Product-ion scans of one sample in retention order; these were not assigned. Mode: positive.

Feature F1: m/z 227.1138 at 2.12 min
mz,intensity
86.0123,61
95.0030,35
114.0123,46
114.0489,39
120.0421,34
124.0216,64
134.0233,27
136.0741,35
158.0624,34
159.0207,43
164.0717,44
170.0368,43
172.0424,31
179.0855,47
180.0720,62
190.0938,35
200.0417,36
201.0156,36
214.0608,36
215.0698,100
225.1011,27
227.1158,99

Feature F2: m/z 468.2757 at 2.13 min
mz,intensity
70.0115,5
84.0321,5
86.0477,6
129.0624,7
130.0473,11
138.0285,7
147.0763,19
163.0053,30
181.0662,32
182.0693,5
195.0586,100
196.0629,10
209.0651,27
260.1762,4
292.1346,5
295.0685,4
466.1990,7
468.2765,38

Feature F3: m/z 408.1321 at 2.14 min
mz,intensity
138.0273,4
194.0501,5
195.0587,76
196.0626,8
204.0346,8
210.0492,6
217.0433,25
223.0417,9
232.0479,74
235.0565,5
241.0540,100
242.0563,4
287.0472,5
320.0914,40
406.1400,4
406.1789,5

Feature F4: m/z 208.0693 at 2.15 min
mz,intensity
91.0071,21
118.0215,5
119.0077,69
120.0111,7
125.0298,4
134.0211,6
136.0376,5
138.0160,7
146.0235,9
147.0077,100
148.0108,8
148.0401,7
150.0556,8
151.0276,6
160.0419,7
162.0571,10
164.0740,7
206.0522,6
206.0891,6
208.0695,4

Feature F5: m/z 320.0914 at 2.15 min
mz,intensity
95.9980,23
120.0389,11
192.0726,12
195.0589,43
204.0737,9
232.0468,13
241.0537,19
256.0731,8
258.0878,9
260.0685,12
272.1119,13
274.0879,10
276.1085,10
295.0725,9
300.0712,9
300.1061,24
301.1033,11
302.0854,26
303.0942,9
304.0989,11
318.1183,100
318.1525,60

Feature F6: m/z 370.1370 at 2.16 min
mz,intensity
144.9916,4
147.0077,100
148.0116,9
163.0046,8
177.0230,8
195.0587,10
208.0695,13

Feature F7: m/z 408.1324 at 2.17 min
mz,intensity
194.0512,4
195.0586,57
196.0618,8
204.0345,9
210.0492,6
217.0432,46
223.0425,8
232.0480,72
235.0558,10
241.0538,100
242.0557,5
320.0907,45

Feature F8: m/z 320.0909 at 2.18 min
mz,intensity
137.0221,8
176.0404,11
190.0576,10
195.0589,25
196.0624,8
204.0764,9
232.0472,14
232.0690,11
241.0547,16
242.0582,9
258.0939,10
260.0712,14
272.1092,10
274.0854,18
300.1064,21
302.0849,16
302.1208,13
304.0987,9
313.0794,9
318.1176,100
318.1516,41
320.0955,28

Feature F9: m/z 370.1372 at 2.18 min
mz,intensity
147.0079,100
148.0114,10
163.0050,6
177.0233,4
195.0589,14
208.0694,13

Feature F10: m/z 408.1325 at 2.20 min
mz,intensity
138.0286,4
194.0504,4
195.0585,64
196.0610,8
204.0360,9
210.0499,7
217.0432,42
223.0416,8
232.0480,69
235.0562,8
241.0540,100
242.0555,5
287.0473,5
320.0916,44

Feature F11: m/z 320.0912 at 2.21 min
mz,intensity
95.9981,20
122.0191,12
126.0135,12
138.0293,14
166.0124,11
173.0590,13
176.0397,16
195.0582,52
204.0352,12
232.0468,11
256.1164,11
258.0916,18
260.0673,17
274.0875,14
274.1295,12
300.0694,15
300.1063,23
301.1024,12
302.0916,14
304.1027,21
318.0810,26
318.1165,100

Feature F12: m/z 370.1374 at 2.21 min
mz,intensity
138.0281,6
144.9921,6
147.0077,100
148.0107,11
163.0063,8
177.0232,8
195.0589,30
208.0699,12

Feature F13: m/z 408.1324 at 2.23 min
mz,intensity
138.0283,5
175.0182,6
194.0506,5
195.0588,100
196.0615,12
204.0356,10
210.0498,8
216.0366,7
217.0433,26
223.0416,9
232.0484,75
233.0518,5
235.0569,6
241.0541,97
242.0551,7
287.0483,6
320.0913,41
406.1429,6
406.1758,9

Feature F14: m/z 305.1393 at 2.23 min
mz,intensity
110.0169,7
120.0386,3
122.0177,3
138.0266,4
150.0542,5
162.0233,3
176.0407,4
176.0766,4
186.0619,4
189.0447,4
195.0609,5
216.0741,3
217.0834,3
230.0577,10
244.0727,4
260.0701,4
260.1057,4
286.0872,7
288.1037,4
303.1209,10
303.1553,6
305.1399,100

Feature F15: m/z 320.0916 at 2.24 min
mz,intensity
95.9973,9
110.0251,9
136.0382,9
175.0532,8
190.0556,9
192.0737,9
195.0592,29
225.1371,10
232.0476,11
241.0564,11
258.0914,10
260.0684,8
272.1073,8
274.1263,10
300.1052,23
302.0845,10
302.1230,13
303.1216,10
304.1024,10
318.0813,17
318.1178,100
318.1512,60

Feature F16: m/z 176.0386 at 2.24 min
mz,intensity
80.9837,10
106.0206,17
107.0297,17
108.0007,73
117.0147,8
118.0234,8
120.0396,91
130.0247,9
131.0326,9
132.0421,27
133.0136,34
133.0494,8
134.0215,100
135.0249,9
144.0433,10
146.0239,26
147.0316,28
148.0397,39
160.0390,8
163.0103,9
174.0593,26
176.0391,53

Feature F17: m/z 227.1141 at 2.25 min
mz,intensity
79.9987,11
86.0478,13
121.0357,16
134.0469,17
135.0547,17
136.0618,47
137.0693,100
146.0478,11
147.0553,11
148.0641,23
149.0711,91
150.0772,14
161.0737,32
162.0810,12
163.0893,80
165.0696,16
179.0887,26
191.0881,73
209.1013,18
213.0507,12
215.0690,34
227.1147,43

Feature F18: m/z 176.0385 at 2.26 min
mz,intensity
80.9836,12
91.0066,7
95.9990,7
106.0224,15
107.0291,17
108.0011,62
118.0234,10
120.0395,100
130.0261,10
131.0341,9
132.0422,29
133.0134,38
133.0485,7
134.0213,90
144.0427,9
146.0241,19
147.0313,33
148.0023,9
148.0397,36
160.0391,8
174.0593,31
176.0390,59

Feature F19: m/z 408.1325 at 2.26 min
mz,intensity
138.0276,5
151.0523,6
195.0589,100
196.0609,12
204.0381,4
223.0419,4
232.0488,25
241.0541,36
320.0927,17
406.1771,12

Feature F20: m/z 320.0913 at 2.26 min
mz,intensity
95.9964,13
120.0404,19
126.0152,11
136.0388,12
173.0620,13
188.0400,13
190.0564,10
195.0581,46
202.0596,10
225.1329,10
258.0524,10
258.0886,16
274.0884,10
300.1051,21
301.1083,9
302.0832,12
302.1220,14
302.1512,10
304.0981,13
304.1356,9
318.0803,18
318.1198,100

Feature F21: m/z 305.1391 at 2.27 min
mz,intensity
95.9986,7
110.0168,9
136.0378,7
148.0397,7
152.0342,7
160.0424,7
162.0221,6
162.0574,7
186.0619,7
188.0408,9
190.0582,7
195.0605,12
216.0739,6
230.0573,19
244.0748,6
258.0894,8
260.1033,7
286.0891,10
288.1050,13
303.1208,15
303.1530,15
305.1403,100

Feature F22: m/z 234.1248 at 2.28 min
mz,intensity
108.0011,23
122.0194,62
134.0225,21
136.0377,29
137.0218,37
146.0243,33
148.0397,32
160.0411,40
161.0477,20
162.0568,38
174.0253,22
175.0405,21
176.0384,36
178.0551,21
188.0414,24
188.1142,22
189.0486,26
190.0581,29
217.0456,29
232.0721,100
232.1094,53
234.1250,67

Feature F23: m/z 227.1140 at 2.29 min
mz,intensity
120.0386,24
134.0204,21
135.0555,23
136.0615,42
137.0700,83
148.0633,23
149.0720,100
158.0600,24
161.0731,24
163.0898,70
164.0726,22
165.0702,20
171.0599,20
185.0761,23
187.0512,20
191.0898,56
200.0419,27
213.0522,29
214.0576,25
215.0301,26
215.0671,40
227.1161,21

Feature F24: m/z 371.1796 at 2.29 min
mz,intensity
83.9952,9
86.0480,20
90.0074,10
110.0274,7
116.9914,7
129.0262,12
138.0271,15
144.9922,35
147.0080,96
147.0396,13
148.0139,7
163.0039,9
177.0231,58
177.0709,13
178.0268,8
195.0588,100
196.0618,14
197.0997,45
208.0697,19
223.0819,14
369.1362,10
369.1778,8

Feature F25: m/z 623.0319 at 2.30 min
mz,intensity
163.0055,8
195.0591,22
289.9238,5
331.9378,7
351.9452,7
353.9429,5
393.9607,16
413.9669,8
415.9632,10
455.9806,15
457.9735,5
475.9889,18
477.9822,34
478.9825,4
540.0038,81
541.0040,9
558.0140,28
620.2338,8
620.3021,4
621.2313,5
621.2578,5
623.0319,100

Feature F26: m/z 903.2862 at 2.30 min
mz,intensity
163.0049,15
195.0589,100
196.0615,11
283.0401,9
325.0559,16
343.0658,7
517.1313,14
518.1329,4

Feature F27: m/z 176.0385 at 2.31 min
mz,intensity
79.9994,10
80.9845,11
103.0096,9
104.0048,10
106.0206,16
107.0293,18
108.0008,56
118.0239,11
120.0038,9
120.0394,90
130.0265,12
131.0336,10
132.0421,33
133.0138,67
134.0213,100
144.0423,10
146.0233,21
147.0313,27
148.0026,23
148.0395,62
174.0600,25
176.0387,70

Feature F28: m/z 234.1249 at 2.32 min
mz,intensity
108.0002,29
109.0083,27
122.0192,52
134.0217,22
136.0362,30
146.0238,37
148.0392,30
160.0422,61
161.0495,29
162.0563,32
174.0585,30
176.0408,30
176.0743,22
186.0591,27
188.0414,47
188.0779,39
189.0475,23
190.0559,31
217.0442,28
232.0721,100
232.1091,53
234.1243,79

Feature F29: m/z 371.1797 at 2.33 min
mz,intensity
86.0480,12
90.0081,9
110.0276,5
129.0270,11
136.0387,4
138.0285,11
144.9919,9
147.0079,100
147.0394,7
148.0130,8
148.0404,4
176.0419,7
177.0230,15
177.0698,11
195.0595,76
196.0621,8
197.1002,24
208.0695,12
223.0832,10
324.1075,5
354.1233,4
369.1372,11

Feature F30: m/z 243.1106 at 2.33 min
mz,intensity
83.9955,63
86.0477,69
98.9303,48
108.0013,15
116.9438,20
120.0395,14
123.0046,20
134.0196,19
136.0364,24
144.0430,20
148.0406,16
158.0632,18
184.0453,22
186.0615,64
187.0656,28
198.0267,27
198.0615,22
214.0595,100
215.0617,18
226.0629,17
229.0847,73
230.0862,17

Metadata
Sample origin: Paenibacillus peoriae
Instrument: impact HD
Run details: material: ground coffee culture extract; time: day 1; extract: 50% methanol in water
Dataset: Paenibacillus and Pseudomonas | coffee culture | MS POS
